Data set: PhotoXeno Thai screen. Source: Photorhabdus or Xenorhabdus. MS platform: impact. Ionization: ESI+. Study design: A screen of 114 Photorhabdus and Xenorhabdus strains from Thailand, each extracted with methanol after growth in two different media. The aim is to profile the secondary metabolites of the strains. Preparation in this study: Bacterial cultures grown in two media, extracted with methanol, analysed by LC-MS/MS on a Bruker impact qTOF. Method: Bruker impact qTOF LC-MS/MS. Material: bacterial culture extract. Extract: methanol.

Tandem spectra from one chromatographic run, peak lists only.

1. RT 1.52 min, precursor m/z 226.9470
108.9850 148
121.0897 187
125.0713 148
138.0552 104
140.0338 258
141.1464 110
148.0760 71
149.1065 121
154.0501 110
158.9639 999
162.1128 71
165.1116 88
181.1047 220
181.1330 77
182.1057 121
209.1613 126
210.1327 115
210.1818 192

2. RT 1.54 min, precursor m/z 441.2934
114.0901 41
120.0803 24
142.0849 43
158.9628 89
160.0315 19
171.0033 72
175.0286 28
213.1567 30
214.1642 19
226.9514 23
230.0739 25
234.0143 27
234.0711 50
236.0323 180
238.0262 18
315.1572 129
316.1622 21
441.2977 999

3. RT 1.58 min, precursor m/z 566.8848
156.0023 143
158.9643 434
177.9852 44
223.9912 59
226.9512 999
227.9547 35
236.0317 42
245.9707 35
291.9785 79
313.9592 49
362.9262 98

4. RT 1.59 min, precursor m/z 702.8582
156.0023 112
158.9636 326
175.0326 45
226.9515 999
236.0361 31
245.9739 60
291.9790 101
294.9417 40
304.0207 30
313.9597 55
362.9302 172
381.9482 67
430.9148 62
449.9418 34

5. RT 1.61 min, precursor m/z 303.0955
108.0430 116
120.0797 168
128.1062 165
130.0848 217
132.1161 124
135.0908 100
136.0615 999
138.0626 104
158.1173 100
164.9211 239
165.1142 104
170.0846 160
195.0930 96
198.1141 154
236.0321 287
241.0979 114
242.1113 118
303.0974 594

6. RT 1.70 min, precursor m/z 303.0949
105.0685 115
107.0479 115
110.0575 138
118.0624 125
126.0537 130
129.1014 194
130.0510 112
130.0866 124
136.0608 999
137.0640 318
138.0659 95
170.0838 119
197.1069 172
198.1138 258
241.0972 199
242.1033 171
257.0940 101
303.0988 368

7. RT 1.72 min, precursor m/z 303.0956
95.0587 101
104.0494 82
105.0688 94
106.0698 78
120.0801 87
128.1056 191
129.1028 148
130.0862 123
136.0612 999
137.0636 498
147.0266 86
166.0854 80
172.0598 89
197.1071 91
198.1154 89
241.0971 118
242.1033 112
303.0973 765

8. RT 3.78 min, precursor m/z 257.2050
96.0800 66
114.0362 50
114.0902 999
120.0794 61
122.0599 49
129.1021 203
130.0637 80
130.0867 77
134.9553 179
142.0847 240
147.1123 78
151.0847 87
163.0861 66
169.1347 69
193.1329 46
194.1361 88
226.1564 49
244.1649 86

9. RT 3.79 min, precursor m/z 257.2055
103.0514 54
110.0581 39
112.0861 80
114.0371 37
114.0905 999
115.0936 90
120.0790 37
129.1012 175
130.0842 59
134.9558 139
142.0858 175
143.0883 37
152.0898 35
171.1494 50
185.1645 47
188.1767 61
194.1361 69
244.1666 42

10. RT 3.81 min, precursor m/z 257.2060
99.0893 31
100.0758 39
114.0902 999
115.0938 57
118.0607 34
120.0798 64
121.0626 32
129.1010 56
134.9555 106
142.0854 151
151.0853 32
185.1654 60
194.1354 55
213.1584 45
244.1664 37

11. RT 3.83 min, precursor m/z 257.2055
98.0577 33
100.0743 57
114.0357 54
114.0902 999
115.0913 37
120.0796 89
129.1012 52
130.0640 43
132.9609 32
134.9555 118
137.0688 44
142.0844 198
160.0425 38
171.1495 35
185.1659 33
188.1742 38
194.1359 128
195.1391 40

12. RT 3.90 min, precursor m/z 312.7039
98.0589 502
103.0538 122
120.0802 394
126.0552 279
129.1017 653
130.0861 352
136.0724 162
136.9753 178
147.1116 416
167.1191 147
183.1499 792
186.1245 141
204.1344 999
205.1355 216
211.1438 198
247.1438 139
256.1634 161
293.1527 138

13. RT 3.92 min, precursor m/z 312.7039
98.0586 238
120.0794 150
126.0542 165
129.1011 468
130.0857 110
136.9739 55
147.1119 196
172.0617 62
183.1497 559
186.1241 103
187.1082 77
195.1133 70
204.1343 709
205.1360 128
211.1444 245
212.1466 64
256.1653 999
308.1976 60

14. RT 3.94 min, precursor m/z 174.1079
95.0578 159
98.0961 339
101.0016 206
103.0519 280
105.0675 192
106.9967 155
115.0532 781
116.0032 214
117.0703 453
123.0912 210
127.0515 162
128.0603 999
128.1063 734
129.0697 789
130.0655 394
132.1013 911
133.0629 310
155.0586 229

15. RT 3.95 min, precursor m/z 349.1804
103.0518 80
113.0697 67
118.0637 56
120.0793 163
128.1066 586
129.1031 160
132.1012 263
136.0742 69
156.1024 58
160.0315 70
164.0807 85
174.1125 145
183.1494 121
191.0927 130
204.1349 148
211.1437 66
256.1673 130
349.1827 999

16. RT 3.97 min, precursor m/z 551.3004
100.0750 202
120.0810 157
128.1072 138
129.1004 168
133.0602 357
143.0806 149
183.1486 160
199.1072 853
242.1507 175
245.1223 155
270.1460 219
511.7893 229
520.7957 889
521.2951 462
521.7989 163
542.7946 999
543.2926 616
543.7930 202

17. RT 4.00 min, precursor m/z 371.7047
116.0703 60
129.1014 41
158.0930 45
175.1189 114
181.0858 57
185.0911 78
196.0935 269
197.1296 37
198.1123 68
213.0866 78
245.0767 41
271.1749 61
288.2023 124
315.1666 999
315.6684 297
355.1496 37
371.7092 118

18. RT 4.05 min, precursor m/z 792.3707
136.0766 34
169.1339 69
195.1129 60
197.1275 78
235.0923 63
294.1809 154
377.2202 38
395.2250 38
409.2040 48
431.2144 76
510.2576 35
528.2661 999
529.2692 268
530.2730 36
792.3727 145

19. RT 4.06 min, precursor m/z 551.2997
187.1077 51
199.1074 227
237.1227 72
270.1451 60
298.1788 57
422.7140 307
423.2183 90
476.7622 48
511.7960 57
512.2836 51
520.7968 344
521.2946 230
521.7990 80
542.7909 999
543.2933 424
543.7921 185
549.2665 102
551.3074 311

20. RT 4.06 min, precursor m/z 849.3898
120.0796 118
217.0832 112
246.1173 121
294.1811 190
295.1391 115
352.1490 224
361.1184 129
468.2010 126
487.0307 118
558.3121 123
585.2875 999
585.3374 169
586.2947 281
587.2945 224
673.9255 126
686.3152 135
846.3508 115
849.3906 152

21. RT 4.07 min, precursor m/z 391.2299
108.0796 137
110.0712 249
110.0950 237
120.0791 258
128.1062 135
129.1023 500
136.0750 170
136.9732 166
149.0227 156
161.0932 296
169.1328 156
179.1540 338
199.1436 291
223.1432 313
226.1542 186
227.1391 999
228.1450 253
244.1306 226

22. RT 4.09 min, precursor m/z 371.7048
158.0922 60
175.1193 137
181.0854 33
185.0909 47
196.0937 109
197.1276 35
213.0874 83
245.0773 44
271.1761 34
288.2026 120
315.1669 999
315.6678 266
316.1696 76
342.1296 39
371.7082 186

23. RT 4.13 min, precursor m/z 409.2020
120.0798 80
128.1061 49
134.0269 60
136.0757 52
156.0758 52
164.1067 125
196.1323 59
212.1290 60
221.1257 67
230.1385 130
267.1322 238
320.1591 70
323.1962 149
338.1690 792
339.1709 109
371.2183 72
407.1874 117
409.2049 999

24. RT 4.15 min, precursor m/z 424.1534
116.0694 51
118.0309 94
120.0791 65
128.1062 999
129.1082 49
134.0264 572
135.0290 30
136.0418 810
156.1011 493
198.0913 31
246.1127 43
263.1381 38
264.1228 105
341.1490 83
389.1706 86

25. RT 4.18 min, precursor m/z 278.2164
100.0745 58
114.0905 999
115.0937 76
120.0798 362
131.0484 30
131.1281 101
142.0861 516
143.0895 32
171.1487 33
185.1644 301
188.1756 51
192.0929 47
205.1010 33
213.1625 323
214.1672 31
220.0880 185
230.1971 637
231.1998 70

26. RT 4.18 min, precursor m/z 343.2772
98.0581 59
120.0793 57
126.0560 42
128.1061 903
129.1022 62
131.0477 34
132.1009 999
134.0260 58
134.9552 32
143.1170 76
156.1003 174
174.1122 320
183.1469 38
204.1342 51
343.2821 46

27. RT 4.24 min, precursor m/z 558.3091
136.0753 116
147.1116 39
169.1328 67
185.1649 73
192.1019 56
197.1294 49
199.1076 36
213.1600 165
230.1965 78
237.1220 63
326.2446 304
327.2462 71
343.2798 48
422.7148 216
423.2174 107
555.4331 999
556.4371 373
558.3133 64

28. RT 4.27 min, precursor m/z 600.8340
133.0597 45
199.1438 66
227.1389 301
228.1416 34
298.1760 190
479.2613 33
548.3185 33
561.3260 42
561.8229 54
570.3305 418
570.8314 210
571.3328 74
583.8143 36
592.3248 999
592.8266 548
593.3281 188
593.8303 61
600.8377 423

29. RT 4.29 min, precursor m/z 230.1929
97.0763 260
98.9752 226
100.0377 999
101.0219 713
103.0527 470
105.0681 196
114.0993 303
117.0568 213
117.9319 252
119.0583 205
120.0791 653
123.0104 196
124.9901 218
146.0589 230
173.0435 205
181.0958 504
192.0900 256
219.0760 256

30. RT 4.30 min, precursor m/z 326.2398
101.1070 46
111.0894 44
114.0903 126
116.0697 197
120.0801 158
129.1010 999
130.0643 41
130.1024 46
133.0298 52
134.0257 40
134.9545 68
152.9444 56
169.1337 258
173.0709 46
197.1286 132
226.1551 398
227.1584 59
244.1661 48

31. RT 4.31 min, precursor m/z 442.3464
98.0951 137
120.0802 385
129.1011 258
164.1068 342
166.0866 151
173.0928 160
196.1327 199
212.1280 251
230.1381 999
231.1416 137
244.0967 172
254.0987 184
279.1715 152
357.1809 834
358.1832 392
387.1910 205
405.2018 406
406.2012 156

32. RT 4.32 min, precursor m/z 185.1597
97.9666 284
100.9308 127
103.0044 145
113.0271 160
115.0536 824
118.9412 160
118.9991 145
122.0751 124
123.0051 148
124.9650 157
128.9368 151
140.0486 272
141.0529 299
144.0669 115
145.0795 115
157.0829 115
168.0101 121
183.0919 999

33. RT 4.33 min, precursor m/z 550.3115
169.1333 280
183.1489 245
197.1276 519
233.0937 226
245.1130 999
246.0967 305
258.1432 405
271.1327 210
343.2349 295
347.1923 236
362.1689 462
519.8048 543
520.3063 346
541.8002 908
542.3041 782
543.2983 270
547.3062 572
550.3140 478

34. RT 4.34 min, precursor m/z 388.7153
110.0705 228
112.0864 458
116.0709 375
120.0806 223
134.0253 394
136.0740 326
136.9733 999
149.0220 359
157.0644 605
197.1302 274
214.9879 697
230.9622 480
286.2052 381
318.1828 386
319.1831 241
333.6946 245
343.2833 234
370.1711 280

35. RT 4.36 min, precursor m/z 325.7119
98.0591 34
104.0517 72
116.0695 279
117.0724 32
120.0798 58
129.1017 999
130.1051 62
133.0304 36
146.0632 36
169.1338 474
170.1360 43
183.1498 32
197.1286 216
211.1441 49
226.1552 943
227.1585 147
244.1654 112
269.1737 559

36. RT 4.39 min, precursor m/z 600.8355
120.0795 78
227.1387 180
233.1293 74
245.1128 107
261.1235 81
298.1755 203
342.1455 94
359.1693 139
360.1694 78
394.1609 273
570.3304 292
570.8320 352
591.3193 84
592.3255 999
592.8287 572
593.3315 204
594.3331 74
600.8392 337

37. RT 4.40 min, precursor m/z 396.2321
114.0914 453
116.0691 453
120.0801 251
129.1016 196
130.0658 121
134.0268 210
142.0839 203
157.1328 999
158.1393 114
167.0061 115
183.1482 163
185.1282 605
185.1627 145
187.0890 128
213.1627 189
215.1404 231
326.2506 193
343.2814 485

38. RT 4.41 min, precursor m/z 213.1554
98.0587 999
99.0626 69
109.0755 68
110.0594 110
113.9617 73
114.0903 423
115.0540 155
115.0938 70
122.0960 88
123.0865 70
138.1272 330
154.0742 397
155.0752 89
167.0634 97
183.1500 223
195.0913 332
196.0951 131
211.1448 439

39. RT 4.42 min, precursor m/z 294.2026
103.0537 82
107.0477 55
114.0909 656
115.0544 52
118.0676 999
120.0784 104
122.0600 61
130.0632 68
132.0799 60
142.0873 117
146.0596 61
169.1338 55
173.0604 165
188.1739 57
213.1699 116
217.1351 111
220.0879 94
230.1977 189

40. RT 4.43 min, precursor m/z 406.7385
110.0590 193
112.0373 154
112.0871 175
114.0903 999
116.0692 218
120.0785 349
129.1014 436
134.0244 185
134.9774 220
136.0607 164
142.0866 501
169.1342 262
185.1648 249
197.1273 239
201.0996 166
213.1581 322
215.1385 195
341.1971 189

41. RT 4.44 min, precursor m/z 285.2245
100.1108 999
101.1140 94
114.0907 162
128.1063 80
142.0862 120
156.1015 49
199.1808 42
211.1439 50
213.1629 70
220.0881 52
221.0918 40
227.1768 32
230.1976 171

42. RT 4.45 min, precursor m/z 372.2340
112.0862 25
126.1018 37
130.0642 20
159.0919 77
173.0424 24
188.0708 75
205.0975 37
230.1657 29
256.2127 20
279.1978 278
279.6994 98
280.2009 24
284.2074 24
301.2345 25
323.1903 31
342.7135 18
363.7242 19
372.2374 999

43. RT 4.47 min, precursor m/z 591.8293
226.1182 55
227.1404 202
228.1416 64
285.0757 129
298.1767 205
308.1363 45
372.2347 67
552.8051 67
561.3231 282
561.8262 168
562.3293 93
583.3204 999
583.8204 389
584.3209 148
584.8333 53
585.3181 111
590.2764 47
591.8328 279

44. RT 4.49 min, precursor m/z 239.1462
103.0537 72
105.0439 79
105.0684 313
109.0753 49
120.0794 228
122.0827 75
123.0907 45
124.0386 165
134.0958 180
136.1115 999
137.1160 84
161.1077 181
162.1106 45
177.1399 56
178.1343 201
195.1601 117
204.1127 183
239.1492 93

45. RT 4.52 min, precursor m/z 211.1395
98.0581 35
103.0532 349
120.0799 999
121.0830 143

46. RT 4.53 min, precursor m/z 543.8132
187.1074 50
199.1434 54
227.1391 275
228.1429 40
298.1759 161
364.7242 31
369.2127 32
422.2391 36
504.3010 37
513.3085 333
513.8107 187
514.3110 73
535.3036 999
535.8055 508
536.3068 197
536.8105 41
543.8168 265

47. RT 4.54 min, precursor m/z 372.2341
126.1020 29
131.0485 116
159.0914 61
173.0421 90
188.0705 68
189.0735 19
205.0970 28
215.1387 22
223.1565 43
242.1979 21
250.0532 33
270.1913 21
279.1976 326
279.6993 96
280.2017 21
318.7004 21
342.7134 22
372.2374 999

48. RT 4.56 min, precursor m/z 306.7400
114.0906 999
115.0915 76
120.0781 84
131.0496 215
133.0304 78
134.0267 147
136.9731 118
142.0856 953
171.1495 374
185.1647 277
188.1753 364
199.1599 107
213.1602 669
230.0792 240
230.1965 82
231.1722 140
237.1404 78
305.1598 75

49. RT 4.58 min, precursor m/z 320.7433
100.0745 54
114.0545 64
114.0904 999
115.0942 71
142.0858 736
143.0894 48
160.1440 44
172.0610 58
185.1381 88
185.1649 287
202.1664 124
213.1600 298
230.1976 62
285.2277 61
298.2220 105
315.2503 848
316.2526 117
320.7463 67

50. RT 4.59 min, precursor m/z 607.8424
133.0615 30
213.1594 62
227.1390 33
241.1544 226
312.1918 138
383.2304 30
443.7412 32
568.3318 56
568.8295 48
577.3381 381
577.8397 233
578.3409 91
590.8195 38
599.3335 999
599.8348 595
600.3359 205
600.8384 61
607.8467 453

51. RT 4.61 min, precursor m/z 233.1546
111.0450 50
119.0568 44
146.0593 90
147.0783 45
158.0955 45
171.0803 80
173.0419 289
175.0746 69
181.0977 61
187.0872 69
189.0917 355
190.0930 44
206.1273 53
217.0859 999
218.0896 146
230.0772 56
231.0597 47
231.1664 45

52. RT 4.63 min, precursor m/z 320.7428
100.0745 55
114.0537 57
114.0906 999
115.0931 67
131.1287 66
142.0857 586
157.1328 240
171.1488 64
172.0609 56
185.1292 143
185.1646 172
188.1754 42
202.1664 50
213.1623 239
214.1644 41
230.1972 121
298.2140 178
315.2509 395

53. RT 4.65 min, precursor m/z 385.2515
102.0536 132
116.0677 117
117.0676 111
120.0801 340
121.0830 119
128.0695 873
129.1015 637
130.1022 108
134.0268 249
136.0432 161
136.9731 999
154.9849 127
181.0609 187
214.9883 273
217.0811 228
230.9620 156
244.1293 182
272.1725 220

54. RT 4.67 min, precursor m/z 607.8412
133.0610 87
213.1241 169
241.1552 93
286.2074 86
288.1184 122
312.2282 332
343.2006 98
379.2457 999
379.7464 281
425.3114 403
498.2580 83
577.3361 145
577.8393 178
599.3360 349
599.8346 245
600.3386 107
604.3091 89
607.8502 151

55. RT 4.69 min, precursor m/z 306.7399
114.0904 999
115.0933 44
142.0856 324
171.1489 157
185.1657 36
188.1754 99
213.1595 43

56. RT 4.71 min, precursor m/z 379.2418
112.0858 17
126.1017 30
159.0917 53
188.0706 60
205.0972 27
230.1649 33
239.1871 16
253.1663 13
256.2131 18
263.2027 14
284.2086 15
286.2056 301
286.7070 85
287.2082 17
301.2346 13
349.7212 15
370.7327 17
379.2453 999

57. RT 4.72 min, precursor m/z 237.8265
120.0804 235
130.0641 352
132.0792 393
146.0596 287
157.1084 190
158.0856 162
159.0918 999
161.0368 172
175.0869 253
177.0312 640
178.0299 185
188.0702 235
189.0913 216
190.0645 236
191.1180 452
192.0124 371
198.0379 505
217.0865 287

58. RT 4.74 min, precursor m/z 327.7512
100.0742 69
114.0906 863
131.1281 155
142.0861 655
143.0893 65
171.1492 716
172.1526 78
185.1648 714
186.1680 106
199.1443 375
213.1609 877
214.1640 123
230.1976 654
231.2006 66
312.2283 999
313.2312 172
326.2495 119
327.7548 431

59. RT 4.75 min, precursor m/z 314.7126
114.0903 999
115.0936 67
142.0856 928
143.0889 69
150.1290 57
171.1491 57
185.1647 196
188.1756 254
196.1330 85
213.1596 435
214.1630 50
220.1676 65
227.1753 50
301.2597 101

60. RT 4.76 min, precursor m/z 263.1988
103.0522 237
112.0851 225
118.0857 230
120.0115 186
120.0794 272
126.1013 184
130.0649 399
131.0482 999
135.0928 186
146.0582 177
151.0389 528
152.0706 279
170.0601 172
188.0693 174
203.1528 362
220.0891 288
249.1599 838
256.2107 197

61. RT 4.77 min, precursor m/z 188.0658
97.9665 231
113.9652 181
114.0899 309
118.0638 494
118.9445 309
128.9362 509
131.9612 162
141.9576 162
142.0643 181
142.1215 208
143.0701 324
144.0795 374
145.9296 262
146.0600 999
154.0981 235
162.1263 181
170.0603 637
185.0739 193

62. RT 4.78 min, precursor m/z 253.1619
112.0860 307
115.0856 278
118.0641 105
126.1018 397
130.0643 870
132.0798 200
146.0593 305
154.0966 107
159.0917 601
170.0600 328
188.0706 999
188.1508 385
205.0969 120
221.1595 314
225.1706 108
237.8307 712
238.1650 300
239.1864 135

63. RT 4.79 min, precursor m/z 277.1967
112.0852 59
115.0536 50
115.0862 57
126.1005 60
151.0391 48
159.0922 56
188.0705 99
190.0759 43
192.0933 376
197.1265 57
203.0851 149
205.1010 229
220.0876 999
221.0923 112
235.1125 181
237.8296 58
263.1099 45
263.2042 65

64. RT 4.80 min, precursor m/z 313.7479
114.0903 964
115.0935 71
142.0855 999
143.0888 78
150.1291 59
171.1490 68
185.1646 221
188.1756 300
189.1786 32
196.1329 93
213.1596 522
214.1628 56
220.1680 82
227.1752 62
301.2599 130
313.7520 144

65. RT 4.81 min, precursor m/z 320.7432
114.0904 999
115.0935 64
131.1283 57
142.0857 761
143.0888 49
157.1332 275
185.1284 773
185.1645 63
186.1316 84
213.1678 95
230.1974 140
298.2119 485
299.2154 75
320.7470 99

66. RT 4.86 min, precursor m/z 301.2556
100.1115 46
111.0069 45
121.0754 30
189.0545 999
190.0582 152
215.1196 60
217.0497 808
218.0545 81
241.0497 54
243.1105 35
283.0609 31
285.1224 47

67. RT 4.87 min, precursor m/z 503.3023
96.0442 241
120.0792 248
126.0552 238
128.0701 402
129.1023 388
133.0851 776
136.0604 905
146.0587 230
159.0921 367
170.0799 259
183.1488 569
188.0923 318
211.1448 999
343.2798 479
348.0710 360
379.2462 269
392.2169 412
421.2444 255

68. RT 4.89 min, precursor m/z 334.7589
100.0744 44
114.0903 999
115.0936 64
131.1284 49
142.0855 768
143.0891 60
185.1646 307
186.1679 36
213.1606 381
214.1642 44
230.1974 146
326.2454 300
327.2486 55
334.7628 97

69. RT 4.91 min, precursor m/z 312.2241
95.0590 69
100.1116 69
107.0487 63
110.0714 155
114.0905 999
115.0925 76
117.0682 49
120.0801 85
129.0685 50
134.0258 76
136.9712 48
142.0858 328
143.0880 53
171.1492 184
185.1641 91
188.1758 139
196.1323 55
213.1603 112

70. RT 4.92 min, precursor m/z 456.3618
114.0904 999
120.0803 85
131.1276 55
142.0856 935
143.0887 50
182.0504 80
185.1654 134
213.1598 251
227.1770 50
230.1984 167
266.1062 84
326.2454 156
327.2475 102
334.7639 410
335.2649 229
343.2815 640
344.2831 177
456.3652 990

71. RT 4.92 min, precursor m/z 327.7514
114.0903 860
115.0942 51
131.1282 83
136.0746 61
142.0855 744
143.0888 41
171.1492 999
172.1525 93
185.1653 221
188.1753 59
199.1440 307
200.1470 45
213.1631 265
230.1976 228
240.1822 36
312.2281 463
313.2322 72
326.2509 154

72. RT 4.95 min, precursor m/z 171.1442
95.0454 50
103.0537 76
107.0460 40
115.0533 309
117.0675 145
119.0834 51
126.0486 38
127.0534 174
128.0612 999
129.0695 727
130.0702 46
131.0464 40
133.0650 54
145.0640 164
147.0404 46
155.0596 597
156.0617 99
157.0646 135

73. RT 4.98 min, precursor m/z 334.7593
100.0745 46
114.0903 999
115.0937 65
131.1284 51
142.0856 853
143.0891 66
185.1647 415
186.1680 46
213.1606 473
214.1639 60
230.1975 170
326.2453 430
327.2484 82
334.7629 149

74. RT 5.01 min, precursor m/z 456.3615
114.0907 819
120.0798 210
142.0857 819
147.1165 84
185.1653 174
213.1607 186
230.1984 96
287.2034 182
312.2344 102
326.2450 203
328.2366 90
334.7627 816
335.2646 413
343.2818 620
344.2824 171
392.2459 85
453.2629 129
456.3648 999
